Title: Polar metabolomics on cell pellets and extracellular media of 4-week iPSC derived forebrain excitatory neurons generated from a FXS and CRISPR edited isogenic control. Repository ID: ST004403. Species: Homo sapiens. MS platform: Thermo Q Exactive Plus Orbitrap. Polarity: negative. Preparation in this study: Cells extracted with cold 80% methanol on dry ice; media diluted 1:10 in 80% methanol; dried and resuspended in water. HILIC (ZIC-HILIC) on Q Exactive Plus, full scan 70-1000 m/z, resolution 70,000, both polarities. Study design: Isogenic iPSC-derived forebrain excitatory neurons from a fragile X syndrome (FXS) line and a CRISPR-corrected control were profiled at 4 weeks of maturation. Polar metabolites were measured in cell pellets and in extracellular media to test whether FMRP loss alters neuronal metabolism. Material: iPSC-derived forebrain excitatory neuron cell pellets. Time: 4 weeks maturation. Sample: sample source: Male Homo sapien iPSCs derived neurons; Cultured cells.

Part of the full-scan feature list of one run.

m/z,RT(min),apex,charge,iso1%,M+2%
227.105,3.62,2.6e5,-,-,-
115.050,3.62,2.5e5,-,-,-
223.074,3.62,2.4e5,-,-,-
242.105,3.62,2.2e5,-,-,-
144.019,3.62,2.1e5,-,-,-
252.101,3.62,1.9e5,-,-,-
106.043,3.62,1.9e5,-,-,-
230.069,3.62,1.8e5,-,-,-
178.073,3.62,1.7e5,-,-,-
253.085,3.62,1.6e5,-,-,-
152.082,3.62,1.6e5,-,-,-
136.014,3.62,1.6e5,-,-,-
266.116,3.62,1.4e5,-,-,-
168.041,3.62,1.4e5,-,-,-
85.028,3.65,4.8e5,-,-,-
155.070,3.65,1.7e5,-,-,-
152.001,3.67,9.1e5,-,-,-
168.066,3.67,7.4e5,-,-,-
213.044,3.67,3.3e5,-,-,-
150.055,3.67,1.5e5,-,-,-
243.100,3.69,1.7e5,-,-,-
229.084,3.69,1.5e5,-,-,-
251.105,3.69,1.5e5,-,-,-
223.074,3.69,1.4e5,-,-,-
94.003,3.74,4.6e5,-,-,-
76.003,3.74,4.1e5,-,-,-
117.020,3.74,2.5e5,-,-,-
224.104,3.74,2.1e5,1,13,-
115.014,3.74,1.9e5,-,-,-
89.023,3.77,8.9e5,-,-,-
136.990,3.84,4.0e5,-,-,-
117.019,3.91,2.9e5,-,-,-
228.089,3.91,2.0e5,-,-,-
225.089,4.06,4.5e5,-,-,-
228.089,4.06,3.5e5,-,-,-
237.089,4.06,2.9e5,-,-,-
239.105,4.06,2.6e5,-,-,-
115.029,4.06,2.4e5,-,-,-
255.100,4.06,2.3e5,-,-,-
230.105,4.06,2.2e5,-,-,-
